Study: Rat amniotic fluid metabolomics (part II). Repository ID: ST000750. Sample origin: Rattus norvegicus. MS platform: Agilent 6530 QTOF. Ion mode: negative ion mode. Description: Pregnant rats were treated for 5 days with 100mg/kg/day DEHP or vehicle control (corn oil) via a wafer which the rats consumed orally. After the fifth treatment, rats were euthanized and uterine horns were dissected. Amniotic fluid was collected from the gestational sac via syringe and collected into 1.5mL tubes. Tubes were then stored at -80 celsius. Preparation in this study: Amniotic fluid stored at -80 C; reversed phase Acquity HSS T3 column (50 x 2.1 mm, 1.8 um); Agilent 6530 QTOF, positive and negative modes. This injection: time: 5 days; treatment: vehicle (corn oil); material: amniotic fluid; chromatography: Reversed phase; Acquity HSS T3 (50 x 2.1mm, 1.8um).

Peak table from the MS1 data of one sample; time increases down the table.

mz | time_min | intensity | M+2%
134.892 | 19.11 | 2.0e3 | -
238.931 | 19.11 | 1.1e3 | -
134.864 | 19.13 | 1.9e3 | -
288.620 | 19.13 | 1.2e3 | -
235.925 | 19.14 | 1.1e3 | -
154.991 | 19.18 | 1.0e3 | -
128.951 | 19.19 | 1.2e3 | -
508.875 | 19.20 | 9.4e2 | -
257.176 | 19.22 | 9.9e2 | -
92.928 | 19.23 | 1.1e3 | -
368.889 | 19.23 | 9.6e2 | -
129.972 | 19.24 | 9.2e2 | -
134.864 | 19.25 | 2.0e3 | -
187.874 | 19.26 | 1.0e3 | -
170.943 | 19.26 | 1.0e3 | -
329.849 | 19.26 | 9.3e2 | -
224.564 | 19.27 | 1.4e3 | -
170.869 | 19.28 | 1.1e3 | -
235.923 | 19.28 | 1.0e3 | -
207.932 | 19.31 | 1.4e3 | -
269.840 | 19.31 | 1.2e3 | -
224.062 | 19.32 | 4.2e3 | -
315.195 | 19.32 | 1.4e3 | -
300.903 | 19.32 | 1.4e3 | -
288.619 | 19.32 | 1.0e3 | -
805.986 | 19.32 | 2.0e3 | -
146.932 | 19.32 | 1.2e3 | -
136.892 | 19.33 | 1.4e3 | -
523.327 | 19.37 | 1.2e3 | -
134.892 | 19.38 | 2.1e3 | -
219.847 | 19.38 | 1.7e3 | -
187.875 | 19.40 | 9.9e2 | -
149.994 | 19.41 | 2.8e3 | -
556.325 | 19.43 | 4.9e3 | 9
132.943 | 19.45 | 1.1e3 | -
134.886 | 19.46 | 2.3e3 | -
211.917 | 19.47 | 1.1e3 | -
146.935 | 19.47 | 1.2e3 | -
267.850 | 19.47 | 1.1e3 | -
215.164 | 19.47 | 1.0e3 | -
368.889 | 19.48 | 1.0e3 | -
136.894 | 19.50 | 1.4e3 | -
244.976 | 19.51 | 9.8e2 | -
995.658 | 19.54 | 2.3e3 | 41
805.985 | 19.55 | 2.6e3 | -
132.938 | 19.56 | 1.1e3 | -
257.819 | 19.57 | 1.6e3 | -
146.932 | 19.61 | 1.5e3 | -
361.206 | 19.61 | 9.2e2 | -
281.126 | 19.61 | 9.1e2 | -
120.039 | 19.62 | 2.0e3 | -
119.135 | 19.62 | 9.2e2 | -
170.870 | 19.64 | 9.7e2 | -
513.299 | 19.65 | 1.4e3 | -
523.327 | 19.66 | 2.9e3 | -
239.085 | 19.67 | 9.8e2 | -
233.862 | 19.68 | 1.5e3 | -
136.895 | 19.68 | 1.2e3 | -
288.619 | 19.68 | 1.1e3 | -
217.863 | 19.72 | 1.2e3 | -
132.942 | 19.72 | 1.1e3 | -
238.931 | 19.72 | 1.0e3 | -
232.915 | 19.73 | 2.4e3 | -
300.902 | 19.74 | 1.5e3 | -
134.864 | 19.75 | 2.0e3 | -
154.990 | 19.75 | 1.1e3 | -
294.887 | 19.75 | 9.5e2 | -
294.884 | 19.76 | 9.7e2 | -
255.822 | 19.77 | 1.2e3 | -
280.621 | 19.81 | 2.1e3 | -
207.929 | 19.82 | 1.1e3 | -
229.181 | 19.82 | 1.1e3 | -
433.258 | 19.82 | 9.7e2 | -
345.168 | 19.83 | 1.7e3 | -
136.891 | 19.83 | 1.3e3 | -
407.139 | 19.84 | 1.2e3 | -
134.886 | 19.86 | 3.1e3 | -
271.064 | 19.87 | 9.9e2 | -
110.976 | 19.87 | 2.5e3 | -
301.097 | 19.87 | 1.3e3 | -
651.483 | 19.87 | 1.3e3 | -
300.066 | 19.87 | 1.3e3 | -
154.995 | 19.87 | 1.2e3 | -
640.174 | 19.87 | 1.2e3 | -
171.138 | 19.87 | 9.8e2 | -
604.203 | 19.88 | 2.8e3 | 60
611.288 | 19.88 | 2.3e3 | 22
614.234 | 19.88 | 1.1e3 | -
516.515 | 19.88 | 1.1e3 | -
642.175 | 19.88 | 9.8e2 | -
599.380 | 19.89 | 3.3e3 | -
805.985 | 19.89 | 2.3e3 | -
624.260 | 19.89 | 1.7e3 | -
542.332 | 19.89 | 1.6e3 | -
132.943 | 19.89 | 1.3e3 | -
517.510 | 19.89 | 1.2e3 | -
244.974 | 19.91 | 9.4e2 | -
134.892 | 19.92 | 3.2e3 | -
134.888 | 19.92 | 2.8e3 | -
508.874 | 19.93 | 9.3e2 | -
235.858 | 19.94 | 1.1e3 | -
233.863 | 19.97 | 1.4e3 | -
277.179 | 19.98 | 1.1e3 | -
267.848 | 20.00 | 1.2e3 | -
219.849 | 20.02 | 1.2e3 | -
279.867 | 20.02 | 1.4e3 | -
265.853 | 20.04 | 1.4e3 | -
129.972 | 20.04 | 9.3e2 | -
207.837 | 20.05 | 1.7e3 | -
255.230 | 20.06 | 9.1e2 | -
443.169 | 20.07 | 1.1e3 | -
247.170 | 20.07 | 1.4e3 | -
277.149 | 20.09 | 2.9e3 | -
275.165 | 20.09 | 1.9e3 | -
293.176 | 20.10 | 1.5e3 | -
261.149 | 20.10 | 1.2e3 | -
294.885 | 20.10 | 9.2e2 | -
155.001 | 20.11 | 1.3e3 | -
170.870 | 20.12 | 1.1e3 | -
233.862 | 20.12 | 1.7e3 | -
219.847 | 20.12 | 1.6e3 | -
134.891 | 20.13 | 3.0e3 | -
280.622 | 20.14 | 2.1e3 | -
269.840 | 20.14 | 1.3e3 | -
146.933 | 20.17 | 1.6e3 | -
265.851 | 20.17 | 1.1e3 | -
437.288 | 20.17 | 1.0e3 | -
498.289 | 20.18 | 1.8e3 | -
248.961 | 20.19 | 2.1e3 | -
280.622 | 20.19 | 2.0e3 | -
255.822 | 20.20 | 1.4e3 | -
134.886 | 20.21 | 2.7e3 | -
154.984 | 20.23 | 1.3e3 | -
217.868 | 20.24 | 1.1e3 | -
382.205 | 20.25 | 3.0e3 | -
350.210 | 20.26 | 9.2e2 | -
446.904 | 20.27 | 9.2e2 | -
175.959 | 20.27 | 1.4e3 | -
192.928 | 20.28 | 1.1e3 | -
225.065 | 20.29 | 1.6e3 | -
265.853 | 20.30 | 1.3e3 | -
136.889 | 20.30 | 1.3e3 | -
301.180 | 20.33 | 1.1e3 | -
166.924 | 20.34 | 2.3e3 | -
281.863 | 20.34 | 1.1e3 | -
221.843 | 20.35 | 1.1e3 | -
211.916 | 20.37 | 1.1e3 | -
329.853 | 20.37 | 1.0e3 | -
397.226 | 20.38 | 9.9e2 | -
528.177 | 20.40 | 1.1e3 | -
154.989 | 20.41 | 1.2e3 | -
207.932 | 20.41 | 1.1e3 | -
246.890 | 20.43 | 9.2e2 | -
407.279 | 20.43 | 9.1e2 | -
225.066 | 20.44 | 1.5e3 | -
265.856 | 20.44 | 1.0e3 | -
316.947 | 20.45 | 9.1e2 | -
267.849 | 20.47 | 1.2e3 | -
92.928 | 20.48 | 1.3e3 | -
154.994 | 20.48 | 1.3e3 | -
217.865 | 20.48 | 1.1e3 | -
146.929 | 20.49 | 1.2e3 | -
361.203 | 20.50 | 1.7e3 | -
243.195 | 20.50 | 1.6e3 | -
134.888 | 20.51 | 3.1e3 | -
134.892 | 20.52 | 3.4e3 | -
269.839 | 20.52 | 1.2e3 | -
239.083 | 20.52 | 9.1e2 | -
368.890 | 20.53 | 1.2e3 | -
329.850 | 20.55 | 1.1e3 | -
184.911 | 20.55 | 9.2e2 | -
294.884 | 20.57 | 9.9e2 | -
135.900 | 20.58 | 9.5e2 | -
205.840 | 20.59 | 2.2e3 | -
235.924 | 20.59 | 9.1e2 | -
146.930 | 20.60 | 1.5e3 | -
431.243 | 20.60 | 1.3e3 | -
203.886 | 20.60 | 1.0e3 | -
132.943 | 20.61 | 1.4e3 | -
221.843 | 20.62 | 1.2e3 | -
288.620 | 20.63 | 1.1e3 | -
255.822 | 20.64 | 1.3e3 | -
187.875 | 20.65 | 9.7e2 | -
288.622 | 20.65 | 9.4e2 | -
269.837 | 20.68 | 1.1e3 | -
217.865 | 20.68 | 1.1e3 | -
132.941 | 20.72 | 1.6e3 | -
211.919 | 20.73 | 1.0e3 | -
315.253 | 20.74 | 1.4e3 | -
306.918 | 20.75 | 9.2e2 | -
146.932 | 20.76 | 1.4e3 | -
129.973 | 20.76 | 9.1e2 | -
113.989 | 20.76 | 9.0e2 | -
134.864 | 20.77 | 2.0e3 | -
102.955 | 20.78 | 3.9e3 | -
238.077 | 20.78 | 2.0e3 | -
431.243 | 20.78 | 1.3e3 | -
219.848 | 20.78 | 1.4e3 | -
265.851 | 20.80 | 1.0e3 | -
246.886 | 20.80 | 9.2e2 | -
